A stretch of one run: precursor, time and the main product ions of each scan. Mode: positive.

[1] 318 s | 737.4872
**BIG PEAKS (>50%)** 107.0831,149.1014,155.0311,158.9639,216.9214,233.1527,271.1573,314.0407,322.2021,324.1450,329.2503,348.1383,367.8855,379.2182,389.0760,436.7739,438.2269,447.3025,448.3134,486.9786,491.3322,513.1477,533.7986,537.3962,539.4052,541.0336,626.2209,645.2127

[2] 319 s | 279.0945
**BIG PEAKS (>50%)** 45.9422,105.0664,107.0872,140.0371,149.0236
**MID-SIZE PEAKS (10-50%)** 110.9756,116.9264,118.0699,120.0789,121.0317,131.0815,134.8754,146.0860,177.0846,183.0673,188.0178,194.1033,199.0650,226.0173,227.0149,230.9968,242.0712,253.0724,275.8345
**SMALL PEAKS (<10%)** 56.0279

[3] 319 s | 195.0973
**BIG PEAKS (>50%)** 112.8517,121.0289,121.9576,134.0584,139.9570,141.0565,151.0618,159.9718,160.0725
**MID-SIZE PEAKS (10-50%)** 72.9011,76.9024,95.0485,122.9995,168.0516,193.1090
**SMALL PEAKS (<10%)** 167.0674

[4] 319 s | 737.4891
**BIG PEAKS (>50%)** 737.4977
**MID-SIZE PEAKS (10-50%)** 209.1274
**SMALL PEAKS (<10%)** 175.1326,203.1266,215.0288,285.1042,290.1948,292.1579,302.8931,329.1956,381.0925,393.2052,393.8330,427.0120,434.1778,437.1940,475.9163,492.2634,508.8597,522.7689,565.7542,573.1827,583.2863,608.4328,646.2214,677.9932,730.2235,734.8834

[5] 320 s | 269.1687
**BIG PEAKS (>50%)** 111.0783,149.1333,167.1433
**MID-SIZE PEAKS (10-50%)** 105.0627,109.0653,110.1071,116.0649,119.0786,120.0702,122.0323,125.0988,135.0764,137.0943,143.0968,144.9288,150.1336,151.1156,153.0859,154.9418,159.1296,167.1214,171.1037,177.1296,182.1125,185.1251,195.1363,219.1314,224.1451

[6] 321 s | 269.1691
**BIG PEAKS (>50%)** 107.0860,109.0996,111.0793,133.1013,135.0798,149.1306
**MID-SIZE PEAKS (10-50%)** 95.0853,108.0863,116.9306,119.0766,121.0962,122.0718,123.0810,123.1185,125.0898,131.0836,137.0956,138.0982,139.0692,143.0824,150.1335,151.1513,163.0856,167.1425,185.1157,195.1325,209.1244,224.1300

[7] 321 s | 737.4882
**BIG PEAKS (>50%)** 133.9984,240.8432,257.1190,274.0521,291.1685,335.1918,349.2343,354.2625,361.0228,378.6869,384.4644,393.8484,438.2037,443.1609,451.8344,453.1554,456.0327,467.2626,486.2097,490.8773,500.3909,514.9296,590.3251,667.8985,716.6199,721.6533,735.1957,735.8543

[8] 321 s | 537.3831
**BIG PEAKS (>50%)** 272.1674,338.9007,450.2366,537.3896
**MID-SIZE PEAKS (10-50%)** 60.0070,109.0964,146.0931,191.1776,250.1833,263.1477,293.1826,307.0813,323.8365,334.7947,342.9138,353.1283,359.2465,376.8532,377.8043,382.2198,385.4759,401.1899,410.7989,410.8594,440.1493,453.4139,472.9678,486.2491

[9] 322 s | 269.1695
**BIG PEAKS (>50%)** 109.1000,139.0753,149.1343,167.1447
**MID-SIZE PEAKS (10-50%)** 65.0087,97.0655,98.9770,99.0265,101.0171,107.0809,111.0798,112.0749,119.0863,123.0789,125.0965,127.0094,133.1001,136.0871,151.1433,163.1493,167.0880,173.1338,177.1295,177.1534,191.1447,198.9863,224.1420,250.9332

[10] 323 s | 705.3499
**BIG PEAKS (>50%)** 437.1893
**MID-SIZE PEAKS (10-50%)** 147.1150,150.0848,207.9231,209.1619,240.9267,265.1113,275.1209,285.1882,290.2117,291.1609,313.2106,342.8587,368.8824,391.2499,401.0068,405.1547,420.2116,436.0751,438.1981,439.1646,439.1938,469.1407,512.7822,530.9601,553.1139,557.6827,639.4741

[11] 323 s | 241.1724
**BIG PEAKS (>50%)** 156.0817,171.1019
**MID-SIZE PEAKS (10-50%)** 101.9455,121.1019,133.1727,150.1606,158.0919,160.9805,167.0650,170.0704,170.0988,171.9626,172.1142,174.1201,182.0907,183.0906,185.1307,187.8624,193.0788,196.1107,197.1133,197.9043,213.1186,224.1482,225.1297,226.1402,238.9076
**SMALL PEAKS (<10%)** 134.9611

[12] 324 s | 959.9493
**BIG PEAKS (>50%)** 437.1860,661.7104
**MID-SIZE PEAKS (10-50%)** 97.1205,231.1331,240.0904,366.0898,421.6781,423.7651,455.1030,481.1196,513.1028,526.8410,538.3981,552.7494,591.6712,632.6078,633.1035,655.6927,659.8378,670.1802,705.0526,716.6211,746.6555,746.6990,784.8383,849.7332,857.5082,866.6482

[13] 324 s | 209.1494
**BIG PEAKS (>50%)** 111.0847,179.1074,194.1308,196.9177
**MID-SIZE PEAKS (10-50%)** 106.0701,111.8496,121.0296,121.0975,128.0638,131.0520,133.1015,149.0018,153.0795,155.0683,180.1144,188.2418,209.1521
**SMALL PEAKS (<10%)** 124.0149

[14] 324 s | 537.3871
**BIG PEAKS (>50%)** 537.3842
**MID-SIZE PEAKS (10-50%)** 109.0654,124.0900,140.1173,155.0336,210.9362,213.9067,240.8775,255.0649,267.0889,306.0120,307.1411,332.9260,352.8746,360.1729,365.9070,369.2192,374.2117,386.1646,401.2184,426.8930,428.8610,437.1985,481.4296,486.2368,499.7953,528.6746,528.8897

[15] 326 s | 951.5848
**BIG PEAKS (>50%)** 437.1908,438.1891,537.3912
**MID-SIZE PEAKS (10-50%)** 77.9164,180.2319,215.1253,228.9505,301.1776,303.1081,318.8561,378.1454,425.2907,437.0861,437.1360,439.2401,531.7590,538.3983,539.3980,539.5256,548.8489,588.2870,627.6365,651.1493,654.2614,753.1034,784.9275,828.0347,832.3818

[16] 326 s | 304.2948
**BIG PEAKS (>50%)** 212.2375
**MID-SIZE PEAKS (10-50%)** 58.0694,61.0803,68.8844,80.0817,90.0909,91.0519,92.0587,96.0465,147.1030,160.0322,183.1212,194.1144,199.8831,200.9369,207.9834,210.0149,213.2345,215.0084,227.8884,230.1173,233.1344,234.8607,252.9046,261.8838,302.2803,304.2963
**SMALL PEAKS (<10%)** 247.1296

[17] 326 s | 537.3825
**BIG PEAKS (>50%)** 96.0817,127.0925,136.0755,164.0710,176.0320,183.1535,257.1479,258.1128,260.8991,264.1465,301.1532,305.3019,320.9171,320.9706,322.0341,325.1634,338.9005,339.9682,357.0518,373.7111,391.6911,433.2493,437.2232,457.1857,480.2771,503.2628,513.2377,537.3834

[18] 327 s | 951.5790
**BIG PEAKS (>50%)** 437.1895,537.3922
**MID-SIZE PEAKS (10-50%)** 220.9324,230.1143,249.7429,317.6557,360.8643,375.8304,406.7068,426.8270,436.1875,442.0099,452.7368,538.4116,539.3450,539.3959,540.3855,540.8298,560.7281,577.7570,617.7127,620.3026,682.8581,715.0763,720.7559,751.8417,755.6723,906.5365

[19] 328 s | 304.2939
**BIG PEAKS (>50%)** 91.0555,212.2348
**MID-SIZE PEAKS (10-50%)** 92.0566,101.9574,106.0597,108.9717,118.9256,120.0766,121.0820,123.0744,144.0482,144.9574,146.0546,147.1029,157.0922,163.1034,168.0824,208.2589,213.2344,229.0585,236.9117,237.8777,239.8803,243.0940,255.9330,272.2395,286.2275,304.2965

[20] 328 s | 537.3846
**BIG PEAKS (>50%)** 48.0585,182.9540,200.0827,205.0856,225.0337,265.8700,288.8364,292.2392,321.0986,336.1654,361.3442,378.8612,393.1140,395.8932,411.7029,423.2155,433.9244,437.2185
**MID-SIZE PEAKS (10-50%)** 132.9796,233.1402,255.1026,256.9753,267.1568,328.8703,349.7998,394.8128,430.2835,435.1069

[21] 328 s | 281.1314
**BIG PEAKS (>50%)** 133.0641
**MID-SIZE PEAKS (10-50%)** 103.0577,105.0733,125.9059,128.1018,179.9752,193.8591,194.8775,201.0439,211.1064,212.1314,217.1557,226.0829,230.9179,265.0172

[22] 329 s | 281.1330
**BIG PEAKS (>50%)** 133.0636
**MID-SIZE PEAKS (10-50%)** 97.9932,101.0310,103.0517,105.0680,106.0740,117.0727,122.0322,134.0700,138.1263,153.0448,173.0447,195.0666,207.0887,228.1197,233.1129,234.1443,256.1688,268.8747
**SMALL PEAKS (<10%)** 221.9393

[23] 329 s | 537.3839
**BIG PEAKS (>50%)** 105.0719,119.0798,136.1079,138.0865,229.1279,247.9280,254.8927,271.0291,272.1641,296.2305,299.1288,304.9331,311.1301,322.6770,345.7614,369.2061,384.1953,390.0695,391.1828,415.1146,435.8380,440.1994,454.9325,455.1618,476.2503,486.7145,490.9267,502.1646

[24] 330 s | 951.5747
**BIG PEAKS (>50%)** 437.1877
**MID-SIZE PEAKS (10-50%)** 134.9193,205.1199,307.0814,321.0808,435.1693,438.1926,439.1686,439.2186,455.2000,537.4005,538.1618,538.4010,538.4528,599.6613,636.6131,639.1819,685.3876
**SMALL PEAKS (<10%)** 287.1578,376.4322,438.7599,494.9030,537.7833,553.3759,556.6676,636.2264,689.2491,821.8251

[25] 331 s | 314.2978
**BIG PEAKS (>50%)** 118.9560,146.1184,160.0850,187.0609,197.0816,225.1144,238.1234,247.1232,258.1286,260.0530
**MID-SIZE PEAKS (10-50%)** 49.9141,112.9848,120.0875,130.9971,147.0836,167.0596,173.1023,195.0721,206.0845,216.0251,224.1419,227.1167,243.9886,263.1380,273.0448,283.0811,290.3506,312.1913

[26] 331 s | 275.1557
**BIG PEAKS (>50%)** 106.0658,112.9933,216.9388
**MID-SIZE PEAKS (10-50%)** 57.9011,130.9948,131.0700,145.1037,159.1069,165.0513,176.1431,185.1196,187.1317,200.1025,203.0300,203.0782,204.0921,205.1741,206.0445,206.1817,224.1479,233.9251,234.9521,240.9884,258.0934,259.0375,259.1176,261.0757,271.1144

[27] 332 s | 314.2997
**BIG PEAKS (>50%)** 107.0829,112.9909,121.0628,131.0023,131.0904,133.0622,145.1012,235.1442,239.9913,260.0640
**MID-SIZE PEAKS (10-50%)** 91.0492,98.9650,117.0685,128.0297,132.0516,132.0882,139.9874,145.0772,147.1221,167.0235,171.0526,178.0365,185.1032,204.0408,205.0998,225.0426,237.1139,293.0632

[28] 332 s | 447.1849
**BIG PEAKS (>50%)** 159.0815,185.0680,185.0903,263.1403
**MID-SIZE PEAKS (10-50%)** 118.9255,121.0973,122.1091,131.0820,133.0943,141.0563,171.0750,173.0983,179.0871,179.7936,183.0859,187.0989,193.1033,196.0462,198.1083,199.1125,208.0871,209.0236,276.1450,279.1809,280.1795,292.1677,373.1606,411.1134

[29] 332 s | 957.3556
**BIG PEAKS (>50%)** 415.1438,489.1813
**MID-SIZE PEAKS (10-50%)** 416.1445,417.1404,418.1418,433.1530,490.1830,491.1771,492.1842,507.1911
**SMALL PEAKS (<10%)** 201.8971,278.1648,307.1405,324.1516,335.2245,379.1788,391.4779,393.1218,395.1305,397.1332,411.1147,434.1602,435.1503,436.1541,453.1927,493.1888,508.1879,509.1950

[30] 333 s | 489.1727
**BIG PEAKS (>50%)** 291.0733,415.1328
**MID-SIZE PEAKS (10-50%)** 102.0358,122.0278,140.9523,171.0787,198.1084,213.9442,236.1464,251.1380,277.1415,314.1355,316.7231,341.2645,365.1035,378.3654,380.1174,381.1133,388.8989,395.1268,396.1348,397.1377,405.2185,415.1625,416.1614,417.1284,486.3807,487.4392

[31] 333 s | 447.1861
**BIG PEAKS (>50%)** 147.0781,195.0804
**MID-SIZE PEAKS (10-50%)** 118.0697,137.0919,145.0629,146.0683,159.0829,167.0672,169.0463,173.0975,185.0058,185.1014,187.0761,204.0664,204.1546,205.1284,239.1657,249.1284,259.1464,271.1045,278.0435,291.1209,318.1877,319.1719,328.1596,346.0131,403.0498,413.2228

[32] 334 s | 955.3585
**BIG PEAKS (>50%)** 415.1441,489.1796
**MID-SIZE PEAKS (10-50%)** 416.1411,417.1351,433.1551,434.1458,435.1492,490.1785,491.1776,507.1756
**SMALL PEAKS (<10%)** 178.8421,215.7530,229.1067,242.9264,264.2077,272.3381,301.1644,392.1320,411.0934,415.0456,415.3619,426.2263,492.1786,506.1375,508.1828,509.1988,580.6879,652.2355

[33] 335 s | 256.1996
**BIG PEAKS (>50%)** 171.1020
**MID-SIZE PEAKS (10-50%)** 86.9950,120.9748,130.0753,141.0210,154.9963,155.0707,155.0880,167.0905,168.0929,170.0572,170.1001,172.1113,173.1338,184.1122,185.1278,186.1339,198.1282,198.8404,203.9330,240.0933,254.1945
**SMALL PEAKS (<10%)** 156.1010,159.0291,186.7862,227.1438,234.9461

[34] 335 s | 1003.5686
**BIG PEAKS (>50%)** 537.3920
**MID-SIZE PEAKS (10-50%)** 213.0458,216.2622,233.1222,239.0520,289.0769,325.8312,344.0650,369.2036,396.1946,409.1629,413.2311,438.1225,500.0797,536.9854,537.9775,538.4053,538.4678,539.3726,539.4066,597.7088,711.8491,750.7613,787.9578,805.0341,911.5953,913.4592,944.0480

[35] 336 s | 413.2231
**BIG PEAKS (>50%)** 311.1610,413.2275
**MID-SIZE PEAKS (10-50%)** 312.1635
**SMALL PEAKS (<10%)** 105.0670,117.0696,119.0858,129.0696,131.0867,143.0842,145.1010,155.0842,159.0318,159.1198,160.1192,177.0427,185.1301,285.1149,286.1114,288.0929,296.1393,303.1195,311.0460,313.1707,328.1236

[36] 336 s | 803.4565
**BIG PEAKS (>50%)** 413.2296
**MID-SIZE PEAKS (10-50%)** 311.1611,414.2326
**SMALL PEAKS (<10%)** 312.1631,415.2368

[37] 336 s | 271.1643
**BIG PEAKS (>50%)** 128.0618,169.1032,211.1479
**MID-SIZE PEAKS (10-50%)** 45.9948,85.0401,116.0606,127.0565,129.0731,131.0860,135.0789,139.1692,141.0697,142.0792,143.0816,154.0779,155.0908,157.0997,160.1153,165.0744,170.1072,181.1020,183.1172,193.0984,195.1159,196.1523,209.1360,212.1532,219.0930

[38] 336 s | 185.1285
**BIG PEAKS (>50%)** 128.0626,143.0853
**MID-SIZE PEAKS (10-50%)** 64.9333,103.0558,111.9822,127.0521,129.0676,130.0739,130.1397,141.0675,142.0763,144.0929,145.0666,145.0965,152.0664,153.0744,155.0483,155.0657,155.0851,156.0825,157.0937,158.1117,165.0641,168.0851,169.0990,170.0773,170.1013
**SMALL PEAKS (<10%)** 98.9611

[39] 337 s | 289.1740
**BIG PEAKS (>50%)** 129.0700,131.0854,142.0779,143.0850,159.1185,183.1110,185.1297
**MID-SIZE PEAKS (10-50%)** 45.0107,88.1106,101.0291,103.0578,105.0684,141.0670,144.0918,145.0964,146.1082,147.1126,153.0646,155.0775,157.1057,160.1237,167.0828,168.0928,186.1342,199.1043,209.1302,234.1565,249.1878

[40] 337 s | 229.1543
**BIG PEAKS (>50%)** 143.0840
**MID-SIZE PEAKS (10-50%)** 63.9029,80.0246,116.0606,127.0564,128.0298,128.0644,130.0750,130.9561,133.9086,142.0791,144.0865,153.0633,154.0790,155.0880,156.0906,157.1028,159.1168,160.1228,167.0859,169.1112,183.1153,184.0893,184.1271,185.1285,194.1060,201.0977,229.1550

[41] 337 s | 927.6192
**BIG PEAKS (>50%)** 413.2296
**MID-SIZE PEAKS (10-50%)** 311.1541,414.2350,415.2351
**SMALL PEAKS (<10%)** 68.0756,118.0114,185.1332,201.2049,210.1475,216.0076,231.1661,244.0260,285.1277,287.7822,305.1383,312.1585,313.1698,332.1090,338.8093,344.0833,345.1068,347.0952,347.1277,348.1232,370.9610,412.8889,652.1902,731.4770

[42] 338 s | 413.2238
**BIG PEAKS (>50%)** 311.1615,413.2279
**MID-SIZE PEAKS (10-50%)** 133.0622,312.1635
**SMALL PEAKS (<10%)** 143.0851,159.1148,185.1326,328.1239

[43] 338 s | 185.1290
**BIG PEAKS (>50%)** 128.0617,143.0852
**MID-SIZE PEAKS (10-50%)** 56.9554,98.9572,102.0439,103.0517,103.8859,115.0467,117.0598,128.0952,129.0694,130.0807,138.0187,139.0730,141.0759,142.0780,144.0916,145.1013,146.0692,153.0621,155.0607,155.0824,157.0898,162.9053,169.0982,170.0702,170.1065,185.1315

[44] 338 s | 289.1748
**BIG PEAKS (>50%)** 117.0727,143.0826,144.0941,159.1173,182.1071,185.1307,211.1470,249.1880,250.1803
**MID-SIZE PEAKS (10-50%)** 75.9956,110.8896,129.0675,130.0716,131.0850,142.0756,145.0989,153.0744,154.0833,155.0796,156.0865,161.1041,171.0840,173.1312,191.1089,196.1206,203.0868,229.1490,242.1331

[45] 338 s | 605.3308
**BIG PEAKS (>50%)** 185.1305,285.1173,429.1923
**MID-SIZE PEAKS (10-50%)** 141.0233,157.0998,159.1149,186.1366,187.1465,209.1360,211.1443,212.1565,225.1593,226.1579,241.0225,289.1019,301.1496,303.1210,312.2529,323.3604,327.1207,346.1489,363.1591,364.1422,385.2104,433.1953,481.5121,532.2706,549.2657

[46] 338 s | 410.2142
**BIG PEAKS (>50%)** 311.1602
**MID-SIZE PEAKS (10-50%)** 143.0857,169.0999,185.1324,312.1594
**SMALL PEAKS (<10%)** 107.0871,117.0733,118.0725,141.0659,144.0920,145.1025,157.0991,158.1055,159.0320,159.1173,160.1153,168.1987,183.1140,209.1320,211.1447,212.1500,225.1541,267.1056,285.1156,296.1363,303.1261,328.1352,343.1502

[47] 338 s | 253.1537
**BIG PEAKS (>50%)** 141.0230,159.0330
**MID-SIZE PEAKS (10-50%)** 109.0632,116.0735,117.0706,118.0590,119.0820,123.0414,128.0614,130.0645,131.0826,135.0627,137.0594,139.0049,142.0866,143.0874,145.0630,145.1015,153.0695,155.0814,157.1037,159.1161,160.0649,165.0002,177.0411,186.1257,195.0447,203.1351

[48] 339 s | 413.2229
**BIG PEAKS (>50%)** 133.0641,311.1614,413.2272
**MID-SIZE PEAKS (10-50%)** 105.0705,134.0701,145.1019,285.1168,312.1648
**SMALL PEAKS (<10%)** 81.0356,103.0526,119.1016,143.0849,145.0504,167.0340,171.1127,182.1018,184.1326,185.0304,194.1199,202.1079,212.1534,214.9529,227.0599,268.1032,296.1389,306.3252,341.3301,366.1924

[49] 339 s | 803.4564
**BIG PEAKS (>50%)** 413.2292
**MID-SIZE PEAKS (10-50%)** 311.1604,414.2331
**SMALL PEAKS (<10%)** 312.1615,415.2381

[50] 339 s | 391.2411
**BIG PEAKS (>50%)** 159.1166,185.1311,211.1478
**MID-SIZE PEAKS (10-50%)** 117.0699,119.0862,131.0825,133.0968,142.0778,143.0864,144.0884,145.1022,154.0785,155.0873,157.1013,160.1193,169.1018,171.1146,183.1142,186.1370,201.1611,209.1317,253.1559
**SMALL PEAKS (<10%)** 128.0620,197.1286,206.1108,225.1627,235.1484,271.1645

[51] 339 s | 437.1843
**BIG PEAKS (>50%)** 133.0624,437.1825
**MID-SIZE PEAKS (10-50%)** 60.9590,101.1072,105.0700,114.9312,141.9941,153.0277,172.8616,178.0686,211.0633,226.1161,231.9294,279.2166,287.1378,291.1479,296.3266,300.0868,303.1148,303.1599,337.0897,338.2308,366.1771,368.3628,380.8594,381.2596,392.3009,410.2226

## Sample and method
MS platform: maXis
Study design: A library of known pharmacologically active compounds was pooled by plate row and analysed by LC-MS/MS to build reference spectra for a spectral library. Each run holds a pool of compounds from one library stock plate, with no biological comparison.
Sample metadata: run type: standard; dose: 10 µM; extract: methanol
Dataset: NIH Pharmacologically Active Library
Accession: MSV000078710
